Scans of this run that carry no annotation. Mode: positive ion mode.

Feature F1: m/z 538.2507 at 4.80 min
Major: m/z 520.243 / 538.253
Minor: m/z 102.062 / 130.045 / 134.014 / 172.046 / 184.073 / 185.073 / 216.057 / 220.901 / 230.990 / 233.959 / 263.081 / 263.219 / 273.955 / 281.049 / 302.911 / 310.277 / 311.149 / 316.927 / 322.232 / 369.079 / 380.751 / 409.158 / 417.177 / 439.944 / 464.896 / 486.787 / 495.165 / 502.229 / 503.236 / 504.866 / 517.628 / 519.323 / 521.244 / 522.236

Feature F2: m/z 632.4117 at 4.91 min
Major: m/z 355.264 / 356.267 / 373.273 / 447.242 / 465.254
Minor: m/z 245.153 / 319.242 / 337.253 / 357.271 / 374.277 / 431.277 / 448.249 / 466.259 / 483.260

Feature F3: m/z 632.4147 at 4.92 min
Major: m/z 355.263 / 356.266 / 373.273 / 447.243 / 465.250
Minor: m/z 213.164 / 245.156 / 319.240 / 337.250 / 357.269 / 374.282 / 410.257 / 419.264 / 428.267 / 431.279 / 432.276 / 437.270 / 437.779 / 448.246 / 466.259 / 483.264 / 484.263

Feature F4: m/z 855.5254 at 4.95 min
Major: m/z 355.265 / 447.246 / 448.254 / 465.250 / 466.257 / 483.265 / 855.528
Minor: m/z 87.100 / 102.053 / 136.073 / 203.079 / 235.125 / 243.210 / 255.155 / 257.167 / 294.185 / 300.118 / 309.266 / 414.302 / 415.301 / 419.262 / 431.283 / 444.173 / 445.251 / 449.249 / 453.255 / 484.263 / 619.736 / 624.896 / 651.184 / 698.183 / 768.561 / 771.813 / 793.109 / 819.248 / 840.491

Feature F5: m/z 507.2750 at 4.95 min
Major: m/z 355.263 / 356.270 / 373.279 / 409.181 / 410.183 / 427.187 / 428.185 / 429.214 / 431.274 / 445.198 / 447.238 / 465.251 / 466.223
Minor: m/z 173.132 / 207.137 / 215.177 / 221.151 / 227.184 / 241.191 / 326.141 / 331.125 / 337.252 / 357.274 / 362.660 / 374.227 / 387.211 / 389.064 / 389.161 / 407.184 / 422.699 / 429.156 / 438.243 / 446.202 / 448.237 / 453.894 / 456.254

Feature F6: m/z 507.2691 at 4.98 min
Major: m/z 349.048 / 355.263 / 356.254 / 373.272 / 377.234 / 407.166 / 408.159 / 409.186 / 410.196 / 427.185 / 447.238 / 456.748 / 465.252
Minor: m/z 109.104 / 197.781 / 255.207 / 283.051 / 285.131 / 304.079 / 314.797 / 326.098 / 376.167 / 405.130 / 406.153 / 411.220 / 416.108 / 428.196 / 432.209 / 446.198 / 448.220 / 453.208 / 454.513 / 466.255 / 477.066 / 483.292 / 489.913

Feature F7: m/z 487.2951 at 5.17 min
Major: m/z 263.043 / 264.064 / 319.107 / 375.170 / 376.179
Minor: m/z 127.048 / 129.066 / 150.944 / 168.934 / 210.999 / 216.882 / 239.880 / 281.292 / 306.150 / 313.281 / 319.990 / 330.776 / 331.218 / 336.341 / 337.117 / 343.175 / 350.843 / 351.893 / 353.322 / 360.148 / 365.969 / 375.245 / 377.174 / 384.846 / 385.987 / 390.945 / 391.883 / 406.837 / 410.182 / 417.026 / 430.992

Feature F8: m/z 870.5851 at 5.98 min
Major: m/z 337.273 / 338.278 / 460.287 / 478.294 / 479.295
Minor: m/z 142.029 / 155.012 / 216.065 / 263.237 / 264.240 / 306.280 / 339.273 / 356.273 / 357.276 / 408.219 / 416.292 / 417.241 / 429.218 / 434.152 / 437.256 / 438.265 / 446.167 / 461.291 / 473.204 / 473.254 / 475.242 / 476.207 / 476.247 / 479.731 / 480.300 / 489.741 / 501.201 / 528.275 / 627.892 / 634.814 / 839.519

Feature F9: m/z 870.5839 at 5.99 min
Major: m/z 337.275 / 338.280 / 460.283 / 478.291 / 479.296
Minor: m/z 80.948 / 82.945 / 86.094 / 98.987 / 155.010 / 190.133 / 216.066 / 263.233 / 307.277 / 357.285 / 397.267 / 417.245 / 437.252 / 437.280 / 461.280 / 465.185 / 473.233 / 474.240 / 475.243 / 475.797 / 476.241 / 476.302 / 480.310 / 483.201 / 522.251 / 627.365 / 646.328 / 676.885 / 804.177 / 838.513 / 839.525

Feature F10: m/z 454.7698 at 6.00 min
Major: m/z 357.278 / 358.286 / 415.282 / 416.283 / 433.293
Minor: m/z 95.087 / 121.098 / 135.083 / 137.097 / 143.099 / 147.114 / 161.136 / 167.112 / 181.123 / 195.038 / 207.121 / 211.157 / 247.169 / 263.201 / 303.232 / 340.275 / 348.957 / 349.236 / 351.049 / 358.252 / 414.255 / 415.232 / 417.280 / 428.189 / 431.245 / 434.297 / 436.262 / 440.274 / 449.256 / 450.265 / 453.270

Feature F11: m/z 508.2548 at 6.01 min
Major: m/z 114.066 / 184.076 / 413.235 / 431.245 / 449.257 / 467.267
Minor: m/z 91.055 / 131.087 / 187.146 / 197.129 / 215.182 / 221.152 / 255.211 / 287.240 / 337.270 / 357.278 / 360.187 / 365.056 / 373.168 / 375.998 / 402.199 / 415.282 / 422.152 / 427.193 / 428.190 / 429.237 / 430.228 / 432.250 / 443.178 / 450.259 / 452.208 / 468.285 / 471.246 / 485.280 / 487.192 / 488.239

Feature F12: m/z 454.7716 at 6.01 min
Major: m/z 357.278 / 415.282 / 416.284
Minor: m/z 107.084 / 121.100 / 137.136 / 149.132 / 177.157 / 181.061 / 184.884 / 194.993 / 201.161 / 203.178 / 210.112 / 258.852 / 275.196 / 308.063 / 327.161 / 353.059 / 358.281 / 359.282 / 376.135 / 381.102 / 383.960 / 393.203 / 400.218 / 415.964 / 417.278 / 420.170 / 426.225 / 431.163 / 431.245 / 433.291 / 434.293 / 449.258 / 450.257

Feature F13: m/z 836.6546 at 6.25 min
Major: m/z 184.071 / 258.045 / 836.660
Minor: m/z 135.972 / 148.974 / 169.914 / 171.064 / 184.028 / 204.067 / 212.003 / 311.141 / 312.986 / 315.123 / 323.179 / 327.845 / 343.104 / 348.924 / 359.010 / 397.218 / 418.835 / 431.768 / 464.043 / 490.841 / 501.221 / 539.280 / 553.051 / 580.139 / 586.958 / 613.582 / 636.996 / 669.972 / 682.889 / 724.971 / 729.007 / 762.025 / 814.960

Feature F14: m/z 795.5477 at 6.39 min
Major: m/z 795.541
Minor: m/z 83.087 / 115.965 / 126.969 / 130.062 / 181.083 / 184.073 / 209.046 / 220.042 / 230.067 / 257.137 / 264.266 / 267.258 / 267.978 / 269.228 / 300.058 / 308.853 / 360.325 / 389.186 / 417.697 / 428.989 / 435.173 / 447.322 / 449.085 / 466.975 / 473.000 / 473.140 / 556.543 / 607.176 / 616.610 / 624.408 / 645.967 / 657.010 / 667.481 / 697.393 / 759.451

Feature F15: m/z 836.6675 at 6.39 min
Major: m/z 836.661
Minor: m/z 164.930 / 167.000 / 169.088 / 173.079 / 178.125 / 211.147 / 223.094 / 264.266 / 282.286 / 302.171 / 321.013 / 326.895 / 337.105 / 364.864 / 394.132 / 441.863 / 470.012 / 479.221 / 486.166 / 492.011 / 506.147 / 533.144 / 577.019 / 642.039 / 649.481 / 649.955 / 747.534 / 752.981 / 758.017 / 780.963 / 786.530 / 824.435 / 827.692 / 828.457 / 834.427

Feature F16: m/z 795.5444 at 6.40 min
Major: m/z 795.544
Minor: m/z 111.120 / 118.974 / 147.010 / 158.989 / 159.118 / 184.888 / 196.863 / 202.983 / 249.254 / 252.276 / 264.265 / 265.268 / 269.162 / 292.963 / 307.260 / 309.973 / 332.315 / 380.144 / 390.383 / 395.129 / 420.697 / 424.129 / 461.327 / 464.176 / 482.840 / 528.722 / 569.304 / 583.689 / 616.596 / 670.475 / 681.504 / 685.760 / 752.979 / 756.996 / 778.228

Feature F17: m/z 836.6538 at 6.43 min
Major: m/z 836.660
Minor: m/z 110.070 / 135.989 / 206.054 / 245.119 / 248.970 / 305.977 / 341.854 / 343.147 / 360.328 / 361.240 / 371.260 / 379.152 / 379.713 / 379.836 / 385.236 / 442.954 / 459.187 / 462.230 / 535.825 / 549.292 / 573.062 / 587.042 / 598.988 / 610.582 / 637.152 / 661.026 / 706.970 / 710.502 / 732.779 / 733.544 / 750.986 / 752.014 / 770.592 / 794.981 / 800.452

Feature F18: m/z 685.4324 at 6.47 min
Major: m/z 685.439
Minor: m/z 90.977 / 133.099 / 137.091 / 144.959 / 146.998 / 168.064 / 221.021 / 225.040 / 300.811 / 311.287 / 314.043 / 315.143 / 328.007 / 343.234 / 345.218 / 351.003 / 371.260 / 375.236 / 377.171 / 393.034 / 396.095 / 423.285 / 431.141 / 444.134 / 471.102 / 500.848 / 507.077 / 527.893 / 529.956 / 533.854 / 610.928 / 614.969 / 647.543 / 683.439 / 683.898

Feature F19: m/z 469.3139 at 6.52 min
Major: m/z 469.315
Minor: m/z 88.077 / 97.029 / 130.052 / 149.004 / 167.038 / 170.011 / 172.081 / 181.010 / 186.133 / 189.935 / 195.917 / 196.912 / 215.188 / 223.172 / 225.911 / 227.198 / 234.979 / 254.022 / 264.850 / 281.937 / 303.103 / 318.046 / 336.867 / 346.791 / 346.972 / 354.167 / 356.268 / 370.134 / 389.179 / 393.201 / 397.297 / 397.406 / 412.266 / 429.244 / 466.380

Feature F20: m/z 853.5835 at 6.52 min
Major: m/z 853.589
Minor: m/z 110.906 / 117.960 / 121.099 / 190.106 / 199.101 / 208.892 / 221.844 / 290.141 / 293.204 / 309.165 / 330.076 / 346.896 / 390.346 / 393.189 / 409.901 / 411.212 / 466.791 / 472.153 / 474.720 / 487.271 / 502.668 / 505.726 / 510.276 / 603.313 / 667.950 / 668.502 / 669.633 / 685.485 / 736.479 / 741.913 / 746.972 / 747.142 / 791.374 / 810.522 / 817.286

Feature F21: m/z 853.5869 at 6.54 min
Major: m/z 853.585
Minor: m/z 138.059 / 139.985 / 144.101 / 184.077 / 213.875 / 226.945 / 231.993 / 247.242 / 259.105 / 264.264 / 301.293 / 317.214 / 324.201 / 341.021 / 343.226 / 410.358 / 424.230 / 429.180 / 453.271 / 454.237 / 460.279 / 475.986 / 481.236 / 482.960 / 542.483 / 552.032 / 565.976 / 566.393 / 607.691 / 614.802 / 625.142 / 640.526 / 645.568 / 697.598 / 807.978

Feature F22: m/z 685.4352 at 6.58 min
Major: m/z 685.437
Minor: m/z 97.028 / 115.966 / 129.961 / 149.042 / 213.168 / 264.269 / 298.785 / 307.216 / 308.211 / 343.134 / 355.267 / 371.257 / 398.204 / 409.280 / 416.104 / 452.980 / 465.365 / 490.859 / 508.971 / 550.899 / 565.404 / 567.405 / 571.332 / 586.007 / 587.369 / 602.190 / 605.573 / 611.415 / 618.621 / 629.354 / 652.369 / 658.898 / 668.470 / 677.102 / 683.445

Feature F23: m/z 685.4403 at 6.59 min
Major: m/z 683.432 / 685.434
Minor: m/z 103.056 / 115.963 / 135.080 / 155.066 / 175.143 / 184.073 / 186.075 / 248.082 / 256.863 / 264.270 / 271.070 / 332.031 / 355.262 / 358.911 / 392.970 / 418.057 / 422.238 / 425.224 / 426.151 / 431.226 / 437.916 / 451.970 / 460.237 / 477.228 / 478.338 / 501.346 / 516.351 / 526.776 / 545.177 / 547.139 / 587.970 / 629.600 / 671.948 / 683.102

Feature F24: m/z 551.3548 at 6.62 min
Major: m/z 184.071 / 264.270 / 551.353
Minor: m/z 96.082 / 124.999 / 132.043 / 142.054 / 146.982 / 170.093 / 181.085 / 185.889 / 207.038 / 213.242 / 227.098 / 228.975 / 235.125 / 245.003 / 250.256 / 267.976 / 278.283 / 280.254 / 284.826 / 295.125 / 309.045 / 314.181 / 316.156 / 337.238 / 346.239 / 356.230 / 364.117 / 410.308 / 439.092 / 440.927 / 459.194 / 465.256 / 549.470

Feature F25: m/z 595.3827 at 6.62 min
Major: m/z 595.380
Minor: m/z 81.067 / 82.064 / 107.081 / 112.121 / 208.032 / 240.038 / 246.930 / 252.872 / 253.061 / 253.274 / 280.056 / 281.088 / 282.254 / 290.041 / 313.327 / 317.324 / 333.237 / 347.798 / 380.338 / 382.239 / 409.101 / 427.810 / 438.200 / 490.374 / 515.740 / 533.377 / 554.446 / 559.155 / 561.349 / 566.148 / 576.440 / 592.431 / 593.324 / 593.404 / 593.433

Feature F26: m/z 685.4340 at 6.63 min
Major: m/z 685.437
Minor: m/z 97.101 / 164.916 / 164.930 / 184.082 / 189.165 / 211.153 / 219.886 / 245.181 / 246.077 / 250.961 / 254.083 / 266.175 / 278.996 / 282.283 / 296.235 / 297.208 / 326.248 / 338.786 / 372.147 / 380.334 / 411.209 / 452.324 / 480.988 / 496.425 / 499.107 / 500.712 / 515.968 / 518.307 / 541.346 / 575.681 / 585.364 / 587.244 / 607.292 / 669.576 / 683.431

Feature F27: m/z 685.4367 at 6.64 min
Major: m/z 685.436
Minor: m/z 84.046 / 86.098 / 91.035 / 148.971 / 151.148 / 160.914 / 184.078 / 210.100 / 262.927 / 270.205 / 271.943 / 275.201 / 311.131 / 312.944 / 323.256 / 336.980 / 348.989 / 355.078 / 359.039 / 360.036 / 361.262 / 397.216 / 401.017 / 410.227 / 423.216 / 454.291 / 476.991 / 480.878 / 487.272 / 496.278 / 501.560 / 639.087 / 648.975 / 680.542 / 683.440

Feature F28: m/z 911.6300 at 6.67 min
Major: m/z 911.621
Minor: m/z 85.100 / 124.978 / 184.072 / 194.119 / 207.177 / 218.141 / 344.257 / 346.863 / 353.150 / 454.275 / 463.043 / 523.303 / 536.379 / 545.327 / 558.497 / 577.115 / 586.994 / 595.040 / 599.156 / 604.274 / 627.583 / 632.640 / 632.734 / 633.301 / 636.978 / 652.087 / 659.328 / 668.781 / 685.447 / 691.193 / 694.154 / 726.581 / 830.313 / 866.630 / 868.731

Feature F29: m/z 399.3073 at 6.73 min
Major: m/z 399.307
Minor: m/z 83.084 / 115.964 / 117.961 / 121.069 / 134.989 / 142.968 / 146.029 / 148.084 / 150.988 / 159.119 / 176.910 / 184.070 / 184.893 / 190.996 / 194.049 / 201.987 / 202.136 / 205.981 / 207.944 / 208.949 / 209.029 / 222.039 / 234.119 / 277.275 / 289.084 / 294.991 / 295.118 / 298.268 / 311.291 / 315.812 / 333.823 / 345.099 / 356.205 / 390.210 / 397.014

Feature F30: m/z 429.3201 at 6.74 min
Major: m/z 427.302 / 429.320
Minor: m/z 75.025 / 81.071 / 90.976 / 98.008 / 111.110 / 117.959 / 128.989 / 135.039 / 183.106 / 190.092 / 213.875 / 219.017 / 229.003 / 239.989 / 240.074 / 301.066 / 313.885 / 326.309 / 375.292 / 427.344

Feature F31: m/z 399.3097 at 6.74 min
Major: m/z 115.963 / 399.310
Minor: m/z 80.946 / 86.092 / 105.071 / 117.936 / 117.957 / 123.114 / 131.001 / 132.988 / 167.036 / 171.990 / 180.140 / 184.053 / 184.071 / 184.891 / 189.013 / 209.154 / 238.046 / 261.969 / 265.266 / 270.013 / 275.802 / 280.087 / 283.260 / 299.271 / 301.133 / 304.288 / 320.807 / 327.192 / 333.941 / 342.020 / 354.214 / 354.266 / 361.180 / 397.189

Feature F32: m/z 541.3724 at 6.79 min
Major: m/z 256.263 / 264.268 / 265.271 / 541.371
Minor: m/z 81.020 / 82.066 / 132.965 / 132.990 / 146.975 / 163.145 / 169.096 / 184.890 / 188.904 / 226.251 / 257.262 / 265.210 / 266.113 / 266.256 / 282.278 / 284.296 / 299.812 / 300.132 / 308.328 / 325.088 / 335.842 / 343.130 / 344.783 / 350.200 / 386.262 / 391.206 / 397.259 / 462.256 / 469.306 / 490.484 / 520.516 / 539.257

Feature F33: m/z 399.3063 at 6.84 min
Major: m/z 399.307
Minor: m/z 95.087 / 115.963 / 117.960 / 118.963 / 120.079 / 121.953 / 136.099 / 141.966 / 143.038 / 154.963 / 169.025 / 173.019 / 184.070 / 186.922 / 192.977 / 197.945 / 201.016 / 237.942 / 257.117 / 278.091 / 299.164 / 302.156 / 310.814 / 315.992 / 326.139 / 335.820 / 337.228 / 341.218 / 352.792 / 357.156 / 366.133 / 369.218 / 374.102

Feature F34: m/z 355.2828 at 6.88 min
Major: m/z 161.133 / 355.285
Minor: m/z 78.005 / 91.056 / 93.068 / 99.026 / 104.108 / 115.058 / 115.960 / 123.118 / 125.006 / 126.005 / 129.072 / 149.130 / 150.061 / 151.152 / 165.042 / 165.131 / 181.157 / 184.148 / 184.888 / 185.044 / 200.202 / 207.144 / 224.172 / 226.956 / 230.243 / 242.241 / 284.297 / 301.203 / 302.920 / 308.123 / 312.326 / 315.275 / 337.230 / 353.150

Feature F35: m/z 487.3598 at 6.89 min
Major: m/z 90.977 / 432.231 / 487.358
Minor: m/z 83.059 / 98.030 / 107.010 / 132.989 / 164.919 / 176.030 / 184.074 / 191.916 / 197.061 / 216.922 / 236.931 / 239.109 / 242.848 / 248.173 / 255.230 / 265.248 / 290.862 / 315.157 / 316.164 / 316.288 / 332.228 / 349.219 / 351.224 / 355.115 / 433.258 / 437.291 / 484.318 / 485.107 / 485.336

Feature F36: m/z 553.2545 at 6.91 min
Major: m/z 550.628 / 551.629 / 553.254
Minor: m/z 115.997 / 135.023 / 142.123 / 153.052 / 157.124 / 184.068 / 197.096 / 197.948 / 198.976 / 223.068 / 229.065 / 231.134 / 257.252 / 264.267 / 269.307 / 285.026 / 296.309 / 299.062 / 311.295 / 343.028 / 344.233 / 351.220 / 356.067 / 393.165 / 393.189 / 415.283 / 419.175 / 420.192 / 495.340 / 497.399 / 500.762 / 550.464 / 551.357

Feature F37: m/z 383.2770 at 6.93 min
Major: m/z 383.274
Minor: m/z 81.069 / 102.084 / 131.986 / 135.116 / 143.958 / 151.150 / 159.116 / 165.121 / 180.038 / 184.993 / 195.059 / 201.999 / 209.086 / 221.917 / 239.165 / 251.086 / 255.112 / 257.149 / 268.982 / 284.942 / 295.115 / 311.179 / 336.186 / 342.092 / 365.246 / 381.193 / 381.275

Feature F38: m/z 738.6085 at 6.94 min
Major: m/z 91.075 / 115.964 / 145.121 / 158.964 / 164.009 / 184.075 / 217.183 / 247.100 / 326.959 / 431.196 / 478.355 / 486.247 / 487.286 / 498.307 / 556.508 / 557.505 / 562.356 / 564.020 / 576.961 / 660.087 / 673.482 / 680.495 / 681.496 / 682.499 / 735.484 / 735.533 / 736.481
Minor: m/z 146.988 / 256.108 / 317.254 / 353.146 / 396.267 / 530.742 / 576.522 / 691.506 / 735.598

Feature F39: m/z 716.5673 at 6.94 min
Major: m/z 184.073 / 264.268
Minor: m/z 104.109 / 124.999 / 135.115 / 185.074 / 239.237 / 252.268 / 253.266 / 265.269 / 266.268 / 282.280 / 506.497 / 518.497 / 519.497 / 520.503 / 536.503 / 537.504 / 577.517 / 578.519 / 698.544

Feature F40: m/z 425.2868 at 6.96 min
Major: m/z 425.289
Minor: m/z 80.950 / 95.084 / 98.985 / 119.086 / 132.011 / 137.008 / 137.095 / 161.131 / 167.012 / 167.163 / 184.028 / 184.072 / 184.887 / 185.888 / 200.993 / 213.101 / 221.113 / 233.966 / 242.821 / 242.847 / 251.115 / 265.271 / 267.216 / 273.261 / 288.140 / 293.175 / 312.270 / 315.122 / 316.118 / 316.900 / 324.322 / 335.316 / 349.205 / 406.329 / 410.339

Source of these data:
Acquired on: maXis
Preparation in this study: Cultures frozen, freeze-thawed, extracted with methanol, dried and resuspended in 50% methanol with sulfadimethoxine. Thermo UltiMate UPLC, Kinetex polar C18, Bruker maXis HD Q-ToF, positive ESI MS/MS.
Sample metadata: run type: medium control; extract: methanol; time: 72 h anaerobic incubation; method: polar C18 reverse phase, positive ESI, maXis Q-ToF
Study: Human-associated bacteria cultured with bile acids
